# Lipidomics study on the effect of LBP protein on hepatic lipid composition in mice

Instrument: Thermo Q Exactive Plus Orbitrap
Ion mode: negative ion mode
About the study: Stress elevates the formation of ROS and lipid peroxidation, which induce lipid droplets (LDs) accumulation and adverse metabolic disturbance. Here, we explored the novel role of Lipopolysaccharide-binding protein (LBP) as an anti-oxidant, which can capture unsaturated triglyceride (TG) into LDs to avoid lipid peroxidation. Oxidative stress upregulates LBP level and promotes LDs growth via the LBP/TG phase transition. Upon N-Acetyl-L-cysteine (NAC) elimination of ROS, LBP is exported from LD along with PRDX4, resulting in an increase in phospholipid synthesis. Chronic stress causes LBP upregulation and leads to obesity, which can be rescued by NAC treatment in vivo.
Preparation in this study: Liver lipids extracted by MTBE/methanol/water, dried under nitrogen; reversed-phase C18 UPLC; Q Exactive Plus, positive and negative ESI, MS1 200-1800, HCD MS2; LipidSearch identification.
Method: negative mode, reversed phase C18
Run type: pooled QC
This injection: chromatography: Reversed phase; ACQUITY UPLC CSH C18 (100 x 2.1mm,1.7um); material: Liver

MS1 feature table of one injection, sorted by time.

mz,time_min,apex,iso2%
678.5253,11.58,3.5e5,-
649.5485,11.58,2.7e5,-
706.5272,11.58,1.9e5,-
709.4549,11.58,1.6e5,-
226.9641,11.58,1.5e5,-
1558.1710,11.58,1.3e5,-
646.4576,11.58,9.5e4,-
1311.0948,11.58,8.9e4,-
229.1063,11.58,8.8e4,-
830.6863,11.58,7.8e4,-
782.5664,11.60,7.8e5,17
820.5429,11.60,1.5e5,-
763.4021,11.60,8.6e4,-
270.2138,11.60,7.4e4,-
855.5910,11.62,2.3e5,-
859.5276,11.62,1.1e5,-
325.1999,11.62,7.6e4,-
318.7350,11.65,5.6e5,-
948.5129,11.65,4.7e5,16
874.5098,11.65,4.1e5,-
802.5093,11.65,4.0e5,29
890.4800,11.65,3.3e5,-
888.5687,11.65,2.6e5,-
1490.1071,11.65,2.5e5,-
942.4965,11.65,2.1e5,-
829.5265,11.65,1.9e5,-
828.5153,11.65,1.6e5,-
1016.5008,11.65,1.6e5,-
1512.0901,11.65,1.5e5,-
958.4673,11.65,1.4e5,-
842.5189,11.65,1.4e5,-
870.4972,11.65,1.4e5,-
1026.4574,11.65,1.2e5,-
1010.4839,11.65,1.2e5,-
896.4995,11.65,1.1e5,-
931.4842,11.65,8.5e4,-
232.9299,11.65,7.5e4,-
211.8809,11.65,7.3e4,-
313.0765,11.67,7.8e5,-
816.6084,11.67,5.3e5,-
908.5447,11.67,4.7e5,-
224.0256,11.67,2.4e5,-
1540.1225,11.67,2.3e5,-
297.0452,11.67,2.1e5,-
225.0234,11.67,1.9e5,-
314.0759,11.67,1.8e5,-
714.5402,11.67,1.2e5,-
1084.4865,11.67,9.1e4,-
872.4604,11.67,7.4e4,-
764.5554,11.69,4.7e5,-
1164.2575,11.69,4.0e5,75
1163.2559,11.69,3.3e5,-
852.5245,11.69,2.7e5,-
924.5254,11.69,2.7e5,46
894.6219,11.69,2.3e5,-
698.5457,11.69,2.0e5,-
940.4953,11.69,1.8e5,-
1066.5137,11.69,1.5e5,-
879.5423,11.69,1.3e5,-
920.5112,11.69,1.2e5,-
892.5333,11.69,1.2e5,-
878.5270,11.69,1.1e5,-
1590.1351,11.69,1.1e5,-
946.5170,11.69,7.8e4,-
271.1897,11.69,7.7e4,-
778.5721,11.71,8.4e5,-
653.5444,11.71,7.5e5,16
652.5409,11.71,5.7e5,-
998.5285,11.71,4.6e5,23
892.6400,11.71,4.1e5,-
628.5229,11.71,3.4e5,-
679.5595,11.71,3.1e5,-
992.5118,11.71,1.8e5,-
868.6053,11.74,8.4e5,19
817.6074,11.74,5.8e5,-
805.6408,11.74,5.8e5,-
832.6529,11.74,1.5e5,-
873.6283,11.74,1.2e5,-
754.6156,11.74,1.1e5,-
803.5604,11.76,2.9e5,-
704.5412,11.76,2.0e5,-
967.1910,11.76,1.5e5,-
839.6314,11.76,9.0e4,-
1550.8844,11.78,5.3e5,40
820.6050,11.78,3.9e5,-
1483.3988,11.78,2.2e5,-
974.6176,11.78,1.5e5,-
707.5238,11.78,1.5e5,-
1619.8741,11.78,1.5e5,-
966.1923,11.78,1.5e5,-
979.6308,11.80,5.9e5,18
842.6248,11.80,2.9e5,-
934.5602,11.80,2.1e5,-
920.6397,11.80,1.9e5,-
1115.6033,11.80,9.3e4,-
869.6474,11.80,9.1e4,-
1011.6570,11.80,8.5e4,-
493.2392,11.80,7.1e4,-
952.6219,11.83,4.0e5,-
678.5564,11.83,3.3e5,-
771.4968,11.83,2.8e5,-
857.6710,11.83,2.6e5,-
943.6709,11.83,2.5e5,-
1047.6174,11.83,2.4e5,-
658.5419,11.83,2.0e5,-
1034.7323,11.83,1.8e5,-
705.5755,11.83,1.7e5,-
1020.6094,11.83,1.4e5,-
901.6134,11.83,1.3e5,46
973.6138,11.83,1.0e5,-
989.5839,11.83,8.9e4,-
210.9139,11.83,8.7e4,-
256.9533,11.85,3.4e5,-
829.5885,11.85,2.9e5,-
866.6217,11.85,2.5e5,-
976.6901,11.85,1.9e5,-
733.5401,11.85,1.4e5,-
834.6327,11.85,1.2e5,-
982.5945,11.85,9.5e4,-
210.9479,11.85,9.3e4,-
826.6373,11.87,8.3e5,17
870.5592,11.87,7.9e5,-
953.6159,11.87,7.3e5,20
1279.8187,11.87,3.4e5,32
917.6531,11.87,2.8e5,-
1021.6031,11.87,2.6e5,-
914.6058,11.87,2.6e5,-
1161.7291,11.87,2.4e5,23
816.6096,11.87,2.2e5,-
875.6025,11.87,1.7e5,26
761.5907,11.87,1.6e5,-
1008.7149,11.87,1.3e5,-
1089.5903,11.87,1.1e5,-
985.6374,11.87,1.1e5,-
1015.5869,11.87,1.1e5,-
943.5864,11.87,8.7e4,-
899.5443,11.87,8.5e4,-
860.5303,11.87,8.5e4,-
1006.5328,11.87,8.3e4,-
1083.5732,11.87,7.4e4,-
1263.8237,11.90,3.9e5,30
910.6499,11.90,3.7e5,-
906.5413,11.90,3.7e5,45
807.6132,11.90,2.8e5,32
938.5455,11.90,2.1e5,-
808.5774,11.90,2.0e5,-
757.6168,11.90,1.8e5,-
974.5278,11.90,1.6e5,62
947.5993,11.90,1.5e5,-
204.4098,11.90,1.4e5,-
766.5726,11.90,9.4e4,-
963.5712,11.90,9.0e4,-
916.4974,11.90,7.8e4,-
204.6608,11.90,7.0e4,-
914.5465,11.92,4.8e5,-
982.5339,11.92,2.1e5,-
836.5312,11.92,1.7e5,-
896.6329,11.92,1.3e5,-
732.5505,11.92,1.3e5,-
640.5309,11.92,1.3e5,-
924.4995,11.92,8.9e4,-
901.6018,11.92,7.6e4,-
890.6347,11.94,4.1e5,-
1219.7973,11.94,2.1e5,-
230.9540,11.94,1.2e5,-
729.5491,11.94,9.6e4,-
1050.5187,11.94,9.0e4,-
770.4927,11.96,6.2e5,11
752.5564,11.96,4.4e5,-
678.5564,11.96,3.2e5,-
860.5946,11.96,2.5e5,-
872.6347,11.96,1.9e5,-
928.5818,11.96,1.0e5,-
602.5258,11.99,5.2e5,30
894.6575,11.99,1.9e5,-
609.5547,11.99,1.9e5,-
691.4609,11.99,1.9e5,-
367.9041,11.99,1.6e5,-
847.6558,11.99,1.1e5,-
1193.7835,12.01,5.1e5,26
912.6470,12.01,3.0e5,-
979.6309,12.01,2.6e5,-
629.5446,12.01,2.2e5,-
755.5641,12.01,1.7e5,-
818.6228,12.04,5.3e5,15
888.6740,12.04,2.6e5,-
1178.7732,12.04,2.1e5,-
1277.7118,12.04,1.8e5,24
886.6148,12.04,8.9e4,-
1345.6991,12.04,8.2e4,-
402.8824,12.04,7.2e4,-
868.6399,12.06,7.0e5,15
1209.7251,12.06,5.2e5,-
802.5566,12.06,3.3e5,-
936.6248,12.06,1.6e5,-
960.6649,12.06,1.2e5,-
299.9171,12.06,1.1e5,-
902.5089,12.06,7.1e4,-
872.5719,12.08,3.3e5,21
916.5629,12.08,2.2e5,-
712.5616,12.08,1.4e5,-
940.5584,12.08,1.4e5,-
333.1332,12.08,1.3e5,-
848.5748,12.10,4.0e5,-
682.5956,12.10,3.3e5,-
764.5010,12.10,3.1e5,-
862.6585,12.10,3.0e5,-
820.5831,12.10,2.6e5,-
1152.7572,12.10,2.1e5,27
1496.9140,12.10,1.4e5,-
672.5671,12.10,1.4e5,-
762.5975,12.10,1.0e5,-
984.5498,12.10,9.1e4,-
724.5672,12.10,8.9e4,-
699.5861,12.10,8.0e4,-
738.4857,12.13,7.2e5,-
656.5805,12.13,7.0e5,11
640.5411,12.13,5.7e5,-
934.6501,12.13,3.6e5,14
378.9160,12.13,3.5e5,-
310.9289,12.13,2.9e5,-
646.5516,12.13,2.5e5,35
667.5598,12.13,2.3e5,-
326.9012,12.13,2.1e5,-
673.5701,12.13,1.5e5,-
582.8777,12.13,1.3e5,-
294.9515,12.13,1.2e5,-
304.9124,12.13,9.8e4,-
316.9457,12.15,5.9e5,-
248.9588,12.15,5.5e5,-
384.9329,12.15,4.2e5,-
394.8881,12.15,4.0e5,-
242.9417,12.15,3.8e5,-
452.9201,12.15,3.7e5,-
1213.7607,12.15,3.4e5,28
446.9030,12.15,2.8e5,-
520.9070,12.15,2.3e5,-
514.8900,12.15,1.9e5,-
462.8755,12.15,1.6e5,-
588.8949,12.15,1.5e5,-
362.9386,12.15,1.3e5,-
306.9172,12.15,1.3e5,-
254.9151,12.15,1.1e5,-
802.6363,12.15,1.1e5,-
932.5608,12.15,1.0e5,-
374.9042,12.15,1.0e5,-
435.8913,12.15,9.8e4,-
442.8915,12.15,9.1e4,-
238.9300,12.15,9.0e4,-
1235.7403,12.15,8.9e4,-
598.8508,12.15,8.2e4,-
894.5428,12.15,7.9e4,-
368.8870,12.15,7.8e4,-
322.9021,12.15,7.4e4,-
510.8784,12.15,7.2e4,-
641.5444,12.17,6.5e5,-
702.5411,12.17,3.4e5,-
692.5407,12.17,2.5e5,-
864.5697,12.17,2.5e5,-
788.6132,12.17,1.6e5,-
380.7117,12.17,1.2e5,-
530.8627,12.17,1.1e5,-
320.8842,12.17,9.1e4,-
746.4884,12.17,8.8e4,-
758.5668,12.20,5.6e5,13
247.8081,12.20,1.3e5,-
211.8810,12.20,1.1e5,-
384.8596,12.20,7.2e4,-
822.5980,12.22,8.5e5,15
840.6532,12.22,6.9e5,-
922.5625,12.22,1.9e5,-
890.5858,12.22,1.6e5,-
908.6404,12.22,1.3e5,-
276.7973,12.22,1.3e5,-
914.5464,12.24,5.7e5,-
796.5433,12.24,4.1e5,-
708.6110,12.24,3.6e5,-
920.6456,12.24,3.4e5,-
940.6677,12.24,3.3e5,-
954.5859,12.24,2.7e5,-
982.5333,12.24,2.6e5,-
808.5817,12.24,2.1e5,-
612.5540,12.24,2.0e5,-
864.5286,12.24,1.7e5,-
791.5177,12.24,1.5e5,-
836.5310,12.24,1.4e5,-
698.5830,12.24,1.3e5,-
736.4712,12.24,1.3e5,-
1050.5198,12.24,1.3e5,-
654.5641,12.24,1.2e5,-
932.5145,12.24,1.1e5,-
784.5823,12.24,1.1e5,-
908.5283,12.24,1.0e5,-
889.6687,12.24,9.5e4,-
904.5176,12.24,8.8e4,-
976.5163,12.24,8.6e4,-
676.5850,12.27,9.4e5,13
758.4918,12.27,7.9e5,-
899.6429,12.27,5.4e5,-
666.5565,12.27,4.0e5,-
844.6390,12.27,3.8e5,-
693.5751,12.27,1.5e5,-
668.5545,12.27,1.2e5,-
928.6215,12.29,5.1e5,19
914.6499,12.29,3.9e5,-
882.6241,12.29,3.4e5,-
896.5436,12.29,3.3e5,-
996.6081,12.29,1.7e5,-
805.6194,12.29,1.5e5,-
306.9354,12.29,8.7e4,-
650.5696,12.31,8.3e5,11
1061.6322,12.31,6.0e5,-
704.5556,12.31,4.1e5,-
902.6064,12.31,2.9e5,-
565.5169,12.31,2.1e5,-
983.6172,12.31,1.4e5,-
361.1611,12.31,7.3e4,-
987.6278,12.34,5.0e5,20
874.6601,12.34,2.7e5,-
941.6322,12.34,2.5e5,-
909.6337,12.34,2.4e5,-
916.6295,12.34,2.3e5,-
1055.6152,12.34,2.2e5,-
971.6520,12.34,2.1e5,-
1071.5859,12.34,1.8e5,-
1002.5949,12.34,1.7e5,-
706.5955,12.34,1.0e5,-
443.2990,12.34,8.9e4,-
985.6194,12.34,7.7e4,-
1648.2965,12.34,7.1e4,-
847.6399,12.36,8.8e5,53
214.6683,12.36,6.6e5,-
214.4242,12.36,5.5e5,-
1003.6001,12.36,4.2e5,-
1738.3299,12.36,4.0e5,-
939.5762,12.36,3.3e5,-
214.6749,12.36,3.0e5,-
936.6658,12.38,2.7e5,-
680.5794,12.41,1.2e5,-
798.5550,12.41,9.4e4,-
267.1948,12.41,8.2e4,-
202.0128,12.41,8.2e4,-
863.6807,12.43,7.9e5,17
726.6215,12.43,6.6e5,-
297.0450,12.43,5.0e5,-
689.5308,12.43,3.2e5,-
224.0257,12.43,2.9e5,-
225.0233,12.43,2.4e5,-
806.6034,12.43,2.2e5,-
240.0567,12.43,2.2e5,-
831.2224,12.43,2.1e5,-
682.5260,12.43,1.9e5,-
945.6363,12.43,1.5e5,-
841.6546,12.43,1.3e5,-
790.5344,12.43,1.2e5,-
283.2623,12.43,9.6e4,-
405.2652,12.43,7.4e4,-
208.1644,12.45,8.2e5,-
207.9200,12.45,7.4e5,-
910.6501,12.45,6.4e5,-
846.5985,12.45,4.1e5,-
208.1707,12.45,3.8e5,-
977.5838,12.45,3.7e5,-
883.6184,12.45,2.3e5,-
221.1529,12.45,1.4e5,-
745.4805,12.45,1.4e5,-
890.6893,12.45,1.2e5,-
224.9110,12.45,9.9e4,-
691.5338,12.45,9.3e4,-
301.5482,12.45,8.2e4,-
961.6115,12.48,4.3e5,15
870.6631,12.48,4.0e5,-
913.5602,12.48,3.5e5,-
1686.2977,12.48,3.3e5,70
301.5381,12.48,2.2e5,-
215.0905,12.48,1.2e5,-
1755.2903,12.48,8.7e4,-
764.5182,12.48,8.5e4,-
665.5326,12.50,8.0e5,-
700.6053,12.50,6.4e5,-
236.1036,12.50,2.9e5,-
889.6131,12.50,2.7e5,43
1029.6010,12.50,1.5e5,-
976.5781,12.50,1.5e5,-
916.6275,12.50,1.2e5,-
699.4734,12.50,1.1e5,-
242.1743,12.50,1.1e5,-
946.6389,12.50,8.8e4,-
738.5036,12.50,8.3e4,-
737.5901,12.52,4.6e5,-
664.5854,12.52,4.5e5,-
655.5042,12.52,3.9e5,-
708.5435,12.52,2.8e5,-
208.0632,12.52,1.7e5,-
361.1611,12.52,9.4e4,-
798.6445,12.52,8.6e4,-
744.5495,12.52,8.4e4,-
460.3275,12.52,7.9e4,-
298.2449,12.52,7.7e4,-
1035.6175,12.55,3.4e5,23
